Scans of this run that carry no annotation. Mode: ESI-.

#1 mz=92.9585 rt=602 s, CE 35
msms = [(92.9587, 999), (84.0415, 76), (74.9895, 78), (73.0102, 241), (65.0133, 155)]

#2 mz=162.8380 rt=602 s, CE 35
msms = [(162.8380, 999), (136.0501, 8), (121.0507, 29), (120.0555, 7), (119.0489, 5), (82.0397, 8), (80.9156, 176), (65.0131, 6)]

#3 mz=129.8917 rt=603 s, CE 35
msms = [(129.8918, 999), (104.0655, 8), (89.0132, 12), (65.0133, 42)]

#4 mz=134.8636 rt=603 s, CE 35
msms = [(134.8642, 999), (99.9245, 49)]

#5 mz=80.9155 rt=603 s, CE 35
msms = [(80.9155, 999)]

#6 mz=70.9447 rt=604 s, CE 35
msms = [(70.9448, 999), (67.1433, 72), (57.5320, 62), (56.8346, 57)]

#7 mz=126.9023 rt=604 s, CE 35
msms = [(126.9025, 999), (113.8578, 35), (65.9633, 31)]

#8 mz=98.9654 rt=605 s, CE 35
msms = [(74.0405, 830), (73.9746, 999), (67.9005, 933), (60.9918, 911)]

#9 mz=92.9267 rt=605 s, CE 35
msms = [(92.9267, 999), (77.0889, 15), (77.0863, 12), (74.9895, 14), (65.0133, 43)]

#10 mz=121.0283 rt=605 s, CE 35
msms = [(121.0284, 999), (93.0333, 216), (92.9586, 322), (87.8805, 126), (65.9973, 231), (64.0084, 164)]

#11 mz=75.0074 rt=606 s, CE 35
msms = [(75.0075, 999), (72.9919, 51), (59.9661, 40)]

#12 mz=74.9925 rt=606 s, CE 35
msms = [(74.9925, 999), (72.9917, 17), (59.9660, 5)]

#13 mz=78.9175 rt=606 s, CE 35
msms = [(78.9577, 6), (78.9176, 999)]

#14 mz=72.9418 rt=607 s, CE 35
msms = [(72.9418, 999), (69.4945, 55), (67.4722, 63), (66.7033, 60), (64.1809, 64), (54.7871, 63)]

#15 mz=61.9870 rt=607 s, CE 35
msms = [(61.9871, 999)]

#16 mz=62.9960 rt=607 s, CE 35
msms = [(62.9961, 999)]

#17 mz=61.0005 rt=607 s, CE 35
msms = [(60.9918, 999)]

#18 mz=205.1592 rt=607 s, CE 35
msms = [(205.1591, 999), (161.0557, 33), (146.8656, 67), (144.8684, 17), (131.0450, 89), (128.8909, 108), (127.1208, 11), (80.9155, 13), (78.9176, 27), (74.0235, 24)]

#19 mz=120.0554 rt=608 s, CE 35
msms = [(120.0555, 999), (79.0288, 116), (61.9871, 209)]

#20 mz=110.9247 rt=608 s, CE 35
msms = [(110.9248, 999), (97.1230, 6), (76.9346, 6), (68.0129, 10)]

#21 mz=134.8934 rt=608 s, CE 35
msms = [(134.8935, 999), (99.9245, 28)]

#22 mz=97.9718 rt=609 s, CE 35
msms = [(97.9706, 999), (89.5491, 534), (78.6881, 478), (76.5499, 479), (74.8711, 423), (74.5410, 411), (71.7394, 442), (71.1044, 443), (65.3886, 452)]

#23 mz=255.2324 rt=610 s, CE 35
msms = [(255.2327, 999), (198.9535, 15), (152.9948, 13), (80.9155, 9), (78.9175, 13)]

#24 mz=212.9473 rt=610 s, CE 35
msms = [(212.9478, 760), (155.0010, 161), (149.1154, 569), (147.0998, 354), (142.0040, 235), (141.0005, 160), (94.9795, 452), (93.0526, 171), (64.9690, 999), (63.9612, 466)]

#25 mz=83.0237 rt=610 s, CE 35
msms = [(83.0238, 999), (66.9580, 44)]

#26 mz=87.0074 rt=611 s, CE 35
msms = [(87.0075, 999), (75.9440, 100), (66.8960, 97)]

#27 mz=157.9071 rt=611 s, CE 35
msms = [(157.9073, 690), (92.0493, 48), (61.9871, 999)]

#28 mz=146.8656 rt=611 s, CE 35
msms = [(146.8657, 999), (106.0398, 10), (105.0444, 12)]

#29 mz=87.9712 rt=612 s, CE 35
msms = [(81.3759, 913), (64.8525, 978), (62.2294, 891), (61.7828, 820), (59.3187, 976), (55.6424, 999), (52.0647, 810)]

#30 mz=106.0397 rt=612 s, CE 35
msms = [(106.0398, 999), (79.0288, 8), (65.0132, 158), (64.0180, 105), (59.9953, 31)]

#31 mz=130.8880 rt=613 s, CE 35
msms = [(131.0353, 8), (130.8881, 999)]

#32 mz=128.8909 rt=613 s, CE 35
msms = [(128.8910, 999)]

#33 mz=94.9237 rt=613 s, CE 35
msms = [(94.9238, 98), (79.9561, 56), (76.9688, 999)]

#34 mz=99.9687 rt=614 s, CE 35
msms = [(62.0596, 219), (58.0286, 999)]

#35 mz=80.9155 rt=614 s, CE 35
msms = [(80.9639, 6), (80.9155, 999)]

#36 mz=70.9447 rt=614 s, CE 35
msms = [(70.9448, 999), (64.8755, 59), (51.6845, 61), (50.8110, 61)]

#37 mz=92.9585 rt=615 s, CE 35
msms = [(92.9586, 999), (73.0102, 208), (65.9973, 145), (65.0132, 415)]

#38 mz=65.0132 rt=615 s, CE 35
msms = [(65.0132, 999), (58.9529, 15), (57.7153, 18)]

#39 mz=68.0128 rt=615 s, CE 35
msms = [(68.0129, 999), (65.9972, 36), (58.5042, 29), (50.7334, 26), (50.0024, 295)]

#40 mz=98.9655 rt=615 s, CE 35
msms = [(93.4292, 794), (80.2943, 999), (67.4493, 678), (65.0012, 697), (55.8675, 733), (50.8325, 765)]

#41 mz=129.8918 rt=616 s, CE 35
msms = [(129.8918, 999), (103.0288, 6), (86.1031, 5), (73.0020, 6), (69.9601, 6), (65.0133, 19)]

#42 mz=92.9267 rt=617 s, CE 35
msms = [(92.9267, 999), (84.0039, 13), (76.0954, 15), (73.0103, 24), (65.0134, 18)]

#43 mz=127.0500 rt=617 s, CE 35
msms = [(127.0501, 999), (81.0445, 106), (66.9954, 20), (54.0032, 19)]

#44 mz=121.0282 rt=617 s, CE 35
msms = [(121.0284, 999), (93.0333, 200), (92.9585, 191), (76.0381, 185)]

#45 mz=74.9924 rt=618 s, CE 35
msms = [(74.9925, 999), (72.9918, 22), (59.9659, 8)]

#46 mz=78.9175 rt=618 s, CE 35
msms = [(78.9577, 7), (78.9176, 999)]

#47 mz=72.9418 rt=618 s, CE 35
msms = [(72.9418, 999), (56.3589, 53)]

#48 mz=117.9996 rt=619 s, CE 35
msms = [(118.0035, 999), (98.1055, 425), (77.0872, 339), (74.0316, 695), (73.0518, 411), (72.9671, 397), (72.9091, 362), (69.8937, 533), (64.0180, 549)]

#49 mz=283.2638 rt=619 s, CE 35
msms = [(283.2639, 999), (156.8621, 7), (151.0251, 16), (114.8819, 7), (96.9315, 6), (86.0685, 7)]

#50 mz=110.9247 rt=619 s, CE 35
msms = [(110.9248, 999), (104.1331, 7), (68.0129, 7)]

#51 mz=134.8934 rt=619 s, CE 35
msms = [(134.8934, 999), (99.9244, 25), (75.0074, 13)]

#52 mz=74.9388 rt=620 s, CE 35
msms = [(74.9389, 999), (72.9918, 524), (59.9660, 141)]

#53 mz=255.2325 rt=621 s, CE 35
msms = [(255.2326, 999), (216.9415, 6), (216.4562, 34), (198.9536, 17)]

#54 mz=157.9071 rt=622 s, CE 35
msms = [(157.9073, 690), (92.0493, 42), (61.9871, 999)]

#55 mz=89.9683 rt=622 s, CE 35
msms = [(83.9965, 999), (72.9420, 955)]

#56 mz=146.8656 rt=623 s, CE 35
msms = [(146.8656, 999), (141.9430, 7), (119.0240, 10), (105.0482, 7), (105.0443, 10), (99.0385, 9), (97.0376, 7), (74.9389, 12), (55.0368, 7), (50.0116, 6)]

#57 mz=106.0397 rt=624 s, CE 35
msms = [(106.0398, 999), (81.0232, 6), (70.9238, 6), (65.0132, 178), (64.0180, 97), (59.9953, 36)]

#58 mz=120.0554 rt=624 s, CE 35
msms = [(120.0555, 999), (72.9182, 62), (72.9160, 70), (72.8998, 49), (72.8914, 65), (65.0130, 59), (61.9871, 205)]

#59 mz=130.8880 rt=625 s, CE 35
msms = [(130.8880, 999), (87.0438, 5)]

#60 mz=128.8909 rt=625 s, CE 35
msms = [(128.8909, 999)]

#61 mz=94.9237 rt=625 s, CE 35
msms = [(94.9238, 119), (79.9561, 54), (76.9688, 999)]

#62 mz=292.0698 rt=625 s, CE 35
msms = [(162.2084, 903), (130.8878, 998), (126.1065, 972), (114.8752, 850), (80.9157, 999)]

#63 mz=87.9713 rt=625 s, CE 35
msms = [(72.9537, 999), (70.9447, 971)]

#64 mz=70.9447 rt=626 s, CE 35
msms = [(70.9448, 999), (69.0664, 67), (67.9926, 76), (65.0323, 77), (64.6624, 68), (64.1621, 79), (63.4777, 76)]

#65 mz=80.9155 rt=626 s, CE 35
msms = [(80.9639, 9), (80.9155, 999)]

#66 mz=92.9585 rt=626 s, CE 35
msms = [(92.9587, 999), (73.0104, 161)]

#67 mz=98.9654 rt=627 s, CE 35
msms = [(82.0841, 951), (69.2068, 999), (68.0788, 992), (60.1186, 837)]

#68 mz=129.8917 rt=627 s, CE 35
msms = [(129.8918, 999), (65.0133, 12)]

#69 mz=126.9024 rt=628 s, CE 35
msms = [(126.9025, 999), (85.8896, 35), (81.0445, 300), (72.9289, 30)]

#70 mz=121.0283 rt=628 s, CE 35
msms = [(121.0283, 999), (101.1351, 166), (92.9587, 257), (76.0383, 259), (65.9973, 306)]

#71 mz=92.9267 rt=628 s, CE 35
msms = [(92.9267, 999), (65.9972, 15), (65.0132, 33), (64.9384, 11), (60.9137, 11)]

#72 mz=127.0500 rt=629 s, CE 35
msms = [(127.0501, 999), (83.0486, 21), (81.0445, 120), (74.9602, 17), (72.9106, 16)]

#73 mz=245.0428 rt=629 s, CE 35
msms = [(245.0428, 999), (171.0054, 390), (152.9948, 882), (130.0862, 31), (119.0338, 91), (101.0231, 72), (96.9683, 42), (78.9577, 628), (71.0125, 37), (59.0126, 49)]

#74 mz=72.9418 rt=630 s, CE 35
msms = [(72.9418, 999), (70.6832, 71), (65.0633, 65), (65.0327, 70), (65.0307, 62), (64.8501, 77), (62.4585, 71), (58.0500, 69), (55.6417, 69), (51.3343, 62)]

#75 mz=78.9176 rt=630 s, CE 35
msms = [(78.9176, 999)]

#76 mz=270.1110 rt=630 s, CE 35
msms = [(220.0039, 999), (212.0748, 372), (72.9458, 377), (66.9470, 324), (66.8853, 290), (64.0071, 262), (61.9421, 286)]

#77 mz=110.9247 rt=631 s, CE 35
msms = [(111.0189, 11), (110.9248, 999), (110.8976, 8)]

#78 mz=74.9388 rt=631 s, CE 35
msms = [(74.9389, 999), (72.9918, 332), (72.6963, 102), (66.9960, 104), (64.2523, 124), (61.0505, 110), (58.6170, 101)]

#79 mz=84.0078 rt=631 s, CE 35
msms = [(80.3032, 862), (77.6245, 892), (76.1323, 948), (72.8397, 827), (72.8281, 999), (69.7369, 939), (58.7612, 834), (54.8770, 922)]

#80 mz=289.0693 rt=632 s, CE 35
msms = [(289.0693, 999), (253.0925, 172), (218.9501, 224), (214.9255, 83), (177.0765, 66), (177.0140, 72), (51.9405, 56)]

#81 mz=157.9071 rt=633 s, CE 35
msms = [(157.9073, 714), (61.9871, 999)]

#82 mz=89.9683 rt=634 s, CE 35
msms = [(83.5635, 790), (73.2307, 750), (72.9418, 999), (59.8117, 664), (59.0758, 689), (51.2712, 758)]

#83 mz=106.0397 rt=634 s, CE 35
msms = [(106.0398, 999), (84.0705, 7), (69.0238, 6), (65.0132, 160), (64.0180, 113), (59.9952, 40)]

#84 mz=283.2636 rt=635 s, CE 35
msms = [(283.2640, 999), (245.7813, 10), (226.8689, 13), (185.1462, 9), (160.8603, 9), (151.0252, 13), (54.9306, 10)]

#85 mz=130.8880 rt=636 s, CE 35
msms = [(130.8881, 999), (87.0438, 7)]

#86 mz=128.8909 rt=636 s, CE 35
msms = [(128.8910, 999)]

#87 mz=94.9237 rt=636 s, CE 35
msms = [(94.9238, 181), (79.9560, 51), (76.9688, 999)]

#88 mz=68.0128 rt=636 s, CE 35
msms = [(68.0129, 999), (64.3927, 78), (57.5935, 71), (52.1942, 56), (51.1857, 55), (50.0024, 303)]

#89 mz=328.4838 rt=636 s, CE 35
msms = [(293.1761, 141), (237.1560, 127), (142.9719, 191), (140.9750, 242), (125.9453, 193), (123.9481, 144), (89.9683, 139), (87.9714, 288), (72.9418, 343), (70.9448, 999)]

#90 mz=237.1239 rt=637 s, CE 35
msms = [(237.1240, 999), (224.9160, 51), (210.9307, 30), (193.1342, 67), (162.7999, 22), (139.1619, 22), (137.8554, 21), (104.9205, 21), (79.0084, 24), (62.0037, 24)]

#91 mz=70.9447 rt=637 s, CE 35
msms = [(70.9448, 999), (69.0028, 81), (54.9894, 81), (52.1019, 73), (51.3679, 70), (51.1325, 73), (50.3496, 83), (50.2183, 74)]

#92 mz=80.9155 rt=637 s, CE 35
msms = [(81.0445, 6), (80.9639, 13), (80.9155, 999)]

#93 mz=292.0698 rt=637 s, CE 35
msms = [(292.0699, 999), (274.2076, 225), (220.2087, 523), (191.0035, 257), (169.8630, 212), (159.1987, 212), (93.9016, 213), (56.9169, 229)]

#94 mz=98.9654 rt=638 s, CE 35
msms = [(94.6194, 786), (86.3295, 840), (76.7379, 781), (73.4462, 649), (73.4037, 964), (67.4925, 736), (66.1451, 672), (60.9919, 999), (55.2395, 708), (50.0682, 641)]

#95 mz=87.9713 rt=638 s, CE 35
msms = [(70.9448, 999), (63.9618, 677), (62.9683, 972)]

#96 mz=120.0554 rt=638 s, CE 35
msms = [(120.0554, 999), (116.0583, 108), (111.8474, 105), (111.1347, 108), (79.9560, 225), (72.9173, 146), (67.0425, 130), (61.9870, 494)]

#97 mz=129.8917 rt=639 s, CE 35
msms = [(129.8917, 999), (73.0542, 6), (72.9740, 6), (65.0132, 18)]

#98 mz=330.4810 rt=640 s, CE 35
msms = [(276.9315, 466), (142.9717, 476), (140.9746, 271), (127.9420, 189), (125.9450, 364), (123.9480, 182), (89.9683, 468), (87.9712, 414), (72.9418, 877), (70.9448, 999)]

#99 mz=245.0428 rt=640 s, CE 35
msms = [(245.0427, 999), (171.0054, 370), (152.9947, 846), (96.9683, 53), (78.9577, 566)]

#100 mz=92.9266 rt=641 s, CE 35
msms = [(92.9267, 999), (65.0133, 15), (60.9924, 12)]

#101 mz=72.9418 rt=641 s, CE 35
msms = [(72.9419, 999), (70.5931, 70), (64.8632, 80)]

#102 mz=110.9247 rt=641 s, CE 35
msms = [(110.9248, 999), (84.1098, 7), (79.0000, 6)]

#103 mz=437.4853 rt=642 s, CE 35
msms = [(224.2417, 608), (150.0821, 369), (142.9716, 870), (140.9750, 700), (131.8610, 361), (123.9479, 655), (89.9683, 423), (87.9712, 524), (72.9419, 823), (70.9448, 999)]

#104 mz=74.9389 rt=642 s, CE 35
msms = [(74.9389, 999), (72.9919, 212)]

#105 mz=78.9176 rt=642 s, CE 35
msms = [(78.9577, 7), (78.9176, 999)]

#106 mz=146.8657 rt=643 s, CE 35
msms = [(146.8657, 999), (74.9389, 17)]

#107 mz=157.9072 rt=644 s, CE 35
msms = [(157.9072, 728), (92.0492, 32), (61.9871, 999)]

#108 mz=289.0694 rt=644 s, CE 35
msms = [(289.0693, 999), (258.1608, 110), (218.9615, 206), (218.9492, 159), (211.0105, 84), (194.0137, 87), (84.0974, 75)]

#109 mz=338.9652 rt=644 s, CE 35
msms = [(302.9889, 999), (267.0124, 807), (234.9861, 45), (228.9514, 140), (210.9858, 97), (210.9410, 286), (192.9751, 70), (154.9146, 431), (136.9485, 57), (78.9577, 102)]

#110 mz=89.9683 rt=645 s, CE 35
msms = [(87.7436, 613), (76.5978, 638), (74.7300, 513), (72.9418, 999), (70.3827, 732), (70.2468, 565), (70.2137, 704), (70.1981, 490), (63.4576, 559), (58.0370, 564)]

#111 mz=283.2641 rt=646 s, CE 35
msms = [(283.2641, 999), (270.9618, 14), (245.8444, 12), (133.0670, 10), (92.0124, 11), (52.0671, 11)]

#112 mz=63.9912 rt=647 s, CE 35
msms = [(63.9913, 999)]

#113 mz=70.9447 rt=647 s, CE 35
msms = [(70.9448, 999), (65.2904, 104), (65.2886, 105), (62.6478, 105), (61.7419, 89), (54.2740, 97)]

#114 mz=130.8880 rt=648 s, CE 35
msms = [(130.8881, 999), (87.0439, 9)]

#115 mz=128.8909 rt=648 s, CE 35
msms = [(128.8910, 999)]

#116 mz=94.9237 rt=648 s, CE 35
msms = [(94.9238, 260), (76.9688, 999)]

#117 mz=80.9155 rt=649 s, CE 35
msms = [(81.0445, 7), (80.9639, 17), (80.9155, 999)]

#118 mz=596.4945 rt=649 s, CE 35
msms = [(486.2422, 244), (346.8581, 252), (300.8938, 271), (218.8302, 999), (142.9719, 558), (140.9748, 504), (87.9714, 335), (73.0556, 262), (73.0260, 345), (66.9853, 232)]

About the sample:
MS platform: Q Exactive
Sample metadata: time: 96 hours; material: marine particulate matter on filter; setting: Puget Sound seawater, 8 m depth, summer; dose: 90 nM; method: HILIC negative mode DDA; latitude and longitude as deposited: 48.15 N, 123.01 W; treatment: 13C7,15N-labelled homarine
Project: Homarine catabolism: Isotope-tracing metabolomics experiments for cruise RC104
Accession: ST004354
